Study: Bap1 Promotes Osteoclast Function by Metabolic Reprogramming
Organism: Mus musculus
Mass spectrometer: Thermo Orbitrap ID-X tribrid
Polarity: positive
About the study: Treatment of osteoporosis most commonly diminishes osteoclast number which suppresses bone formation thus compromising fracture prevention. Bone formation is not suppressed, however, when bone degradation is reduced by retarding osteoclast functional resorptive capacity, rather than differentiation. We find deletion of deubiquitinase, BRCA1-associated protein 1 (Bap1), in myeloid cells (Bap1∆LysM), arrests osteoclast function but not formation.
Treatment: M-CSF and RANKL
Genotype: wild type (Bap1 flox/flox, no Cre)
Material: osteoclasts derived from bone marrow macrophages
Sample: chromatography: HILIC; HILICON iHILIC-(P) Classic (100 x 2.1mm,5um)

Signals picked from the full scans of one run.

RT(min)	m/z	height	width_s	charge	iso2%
5.43	501.303	1.6e5	16	1	-
5.43	241.658	1.3e5	16	-	-
5.43	126.018	7.9e4	9	-	-
5.43	488.044	7.6e4	7	-	-
5.43	385.219	7.5e4	12	-	-
5.43	381.698	4.7e4	10	-	-
5.43	238.014	4.6e4	7	-	-
5.43	421.186	3.3e4	9	-	-
5.43	127.073	3.0e4	72	-	-
5.43	430.240	2.8e4	19	-	-
5.43	195.123	1.6e4	28	-	-
5.46	578.305	1.4e5	12	1	-
5.46	248.653	5.9e4	17	-	-
5.46	603.336	4.4e4	10	-	-
5.46	419.225	4.3e4	14	-	-
5.46	747.899	4.3e4	10	2	-
5.46	126.028	4.2e4	7	-	-
5.46	688.812	3.8e4	9	-	-
5.46	613.059	3.6e4	10	-	-
5.46	650.331	3.6e4	7	-	-
5.46	447.238	3.4e4	15	-	-
5.46	286.140	3.2e4	7	-	-
5.46	486.267	2.6e4	24	-	-
5.46	270.169	2.5e4	21	-	-
5.46	259.641	1.9e4	7	-	-
5.46	196.133	1.5e4	10	-	-
5.49	126.027	1.1e5	12	-	-
5.49	117.066	1.0e5	10	-	-
5.49	116.143	7.5e4	31	-	-
5.49	498.935	5.4e4	10	-	-
5.49	251.044	4.4e4	10	-	-
5.49	220.124	3.1e4	12	-	-
5.49	727.026	2.5e4	9	-	-
5.52	475.287	1.8e5	12	1	-
5.52	478.290	1.3e5	12	2	-
5.52	74.060	1.1e5	7	-	-
5.52	688.588	1.1e5	9	-	-
5.52	697.101	9.3e4	9	-	-
5.52	768.122	7.8e4	9	-	-
5.52	170.058	7.3e4	14	-	-
5.52	213.135	6.7e4	12	-	-
5.52	759.609	6.1e4	9	-	-
5.52	813.601	4.9e4	7	2	-
5.52	290.128	4.8e4	15	-	-
5.52	368.691	4.5e4	9	-	-
5.52	318.167	4.2e4	9	-	-
5.52	616.277	4.1e4	9	-	-
5.52	598.331	3.3e4	9	-	-
5.52	69.565	3.0e4	9	-	-
5.52	316.151	2.9e4	19	-	-
5.52	167.048	2.9e4	10	-	-
5.52	436.230	2.5e4	7	-	-
5.52	223.640	2.5e4	7	-	-
5.55	402.246	1.2e5	24	1	-
5.55	143.049	9.1e4	14	-	-
5.55	698.100	7.7e4	7	-	-
5.55	234.650	7.5e4	19	2	-
5.55	442.277	7.2e4	15	1	-
5.55	252.036	6.8e4	12	-	-
5.55	643.107	5.6e4	10	-	-
5.55	346.181	4.9e4	10	-	-
5.55	893.135	4.8e4	9	-	-
5.55	690.087	4.7e4	7	-	-
5.55	689.089	4.3e4	7	-	-
5.55	69.564	4.0e4	9	-	-
5.55	697.602	3.8e4	9	-	-
5.55	357.225	3.7e4	10	-	-
5.55	657.357	3.2e4	10	-	-
5.55	572.319	3.1e4	12	-	-
5.55	134.081	2.8e4	14	-	-
5.55	490.262	2.1e4	10	-	-
5.55	801.447	2.0e4	12	-	-
5.55	444.256	1.7e4	7	-	-
5.57	745.139	2.0e5	7	-	-
5.57	620.124	2.0e5	9	-	-
5.57	504.285	2.0e5	10	2	-
5.57	148.004	1.1e5	17	-	-
5.57	127.019	1.1e5	12	-	-
5.57	306.690	9.4e4	10	-	-
5.57	523.048	8.7e4	14	-	-
5.57	870.153	6.9e4	7	-	-
5.57	398.033	6.5e4	15	-	-
5.57	497.105	6.2e4	7	-	-
5.57	402.235	6.2e4	14	-	-
5.57	387.089	5.8e4	15	-	-
5.57	773.077	5.4e4	10	-	-
5.57	126.032	4.2e4	7	-	-
5.57	630.072	4.1e4	9	-	-
5.57	126.028	4.0e4	10	-	-
5.57	505.058	3.9e4	12	-	-
5.57	544.292	3.3e4	12	-	-
5.57	129.021	3.1e4	12	-	-
5.57	397.256	2.9e4	19	-	-
5.57	768.623	2.8e4	7	-	-
5.57	393.078	2.8e4	12	-	-
5.57	421.223	2.8e4	17	-	-
5.57	294.181	2.7e4	14	-	-
5.57	273.018	2.2e4	9	-	-
5.57	290.269	2.0e4	29	-	-
5.60	428.262	1.8e5	10	1	-
5.60	602.351	1.5e5	9	1	-
5.60	616.330	1.2e5	12	1	-
5.60	95.060	8.2e4	14	-	-
5.60	492.256	4.8e4	12	-	-
5.60	322.187	4.6e4	9	-	-
5.60	298.679	4.5e4	14	-	-
5.60	371.204	4.0e4	17	-	-
5.60	731.404	3.7e4	7	-	-
5.60	390.108	3.2e4	9	-	-
5.60	199.132	2.8e4	12	-	-
5.60	463.186	2.6e4	9	-	-
5.60	689.829	2.4e4	7	-	-
5.60	391.219	2.3e4	19	-	-
5.60	288.075	2.3e4	9	-	-
5.60	112.087	1.8e4	14	-	-
5.60	109.076	1.5e4	19	-	-
5.63	627.323	7.8e4	10	-	-
5.63	457.756	5.3e4	7	-	-
5.63	423.240	4.7e4	9	-	-
5.63	485.308	3.8e4	17	-	-
5.63	228.196	2.9e4	15	-	-
5.66	848.129	1.3e5	9	-	-
5.66	129.066	7.8e4	12	-	-
5.66	343.198	7.6e4	10	-	-
5.66	418.230	3.6e4	12	-	-
5.66	283.176	2.9e4	12	-	-
5.66	285.174	2.6e4	7	-	-
5.69	473.085	1.8e5	9	-	-
5.69	260.197	1.7e5	10	-	-
5.69	331.209	1.6e5	12	-	-
5.69	186.124	1.1e5	9	-	-
5.69	495.067	5.5e4	10	-	-
5.69	331.198	5.0e4	7	-	-
5.69	378.224	4.9e4	12	-	-
5.69	87.017	4.5e4	10	-	-
5.69	544.320	4.4e4	10	-	-
5.69	318.177	4.1e4	12	-	-
5.69	142.086	4.0e4	9	-	-
5.69	285.168	3.8e4	10	-	-
5.69	560.341	3.3e4	15	-	-
5.69	384.150	2.7e4	15	-	-
5.69	119.035	2.7e4	9	-	-
5.69	122.071	2.6e4	14	-	-
5.69	131.118	2.3e4	67	-	-
5.69	418.241	2.0e4	12	-	-
5.69	142.061	1.9e4	33	-	-
5.69	97.028	1.8e4	7	-	-
5.72	426.048	1.5e5	12	-	-
5.72	820.148	1.4e5	7	-	-
5.72	655.352	5.2e4	7	-	-
5.72	480.257	4.6e4	12	-	-
5.72	87.018	4.1e4	10	-	-
5.72	408.223	3.5e4	15	-	-
5.72	343.234	3.5e4	9	-	-
5.72	334.198	3.2e4	15	-	-
5.72	715.410	2.7e4	7	-	-
5.72	804.441	2.4e4	7	-	-
5.72	270.169	2.1e4	9	-	-
5.72	190.107	2.0e4	12	-	-
5.72	452.250	1.8e4	15	-	-
5.75	122.081	1.7e5	9	-	-
5.75	288.167	1.5e5	9	-	-
5.75	403.230	1.4e5	9	-	-
5.75	185.165	1.2e5	14	-	-
5.75	146.980	1.0e5	55	-	-
5.75	250.153	8.2e4	10	-	-
5.75	348.085	8.2e4	10	-	-
5.75	176.093	6.7e4	41	-	-
5.75	499.299	5.2e4	9	-	-
5.75	86.060	4.9e4	7	-	-
5.75	648.383	4.7e4	7	-	-
5.75	303.203	4.7e4	9	-	-
5.75	428.287	4.1e4	9	-	-
5.75	635.326	3.9e4	12	-	-
5.75	241.148	3.6e4	7	-	-
5.75	385.129	3.6e4	7	-	-
5.75	377.197	3.6e4	9	-	-
5.75	918.920	3.5e4	9	2	-
5.75	572.340	3.3e4	24	-	-
5.75	389.104	2.8e4	9	-	-
5.75	291.684	2.5e4	10	-	-
5.75	452.044	2.1e4	9	-	-
5.75	747.352	2.1e4	9	-	-
5.75	558.336	2.0e4	9	-	-
5.75	414.235	1.6e4	9	-	-
5.75	172.116	1.6e4	9	-	-
5.75	174.077	1.3e4	10	-	-
5.77	371.240	2.0e5	14	1	-
5.77	326.108	2.0e5	9	-	-
5.77	290.087	1.5e5	9	-	-
5.77	450.233	1.2e5	9	-	-
5.77	290.182	1.0e5	9	-	-
5.77	432.257	8.4e4	10	-	-
5.77	388.219	5.1e4	7	-	-
5.77	378.177	4.9e4	7	-	-
5.77	361.208	4.9e4	10	-	-
5.77	458.272	4.8e4	9	-	-
5.77	489.278	4.5e4	7	-	-
5.77	294.677	3.8e4	7	-	-
5.77	375.224	3.7e4	7	-	-
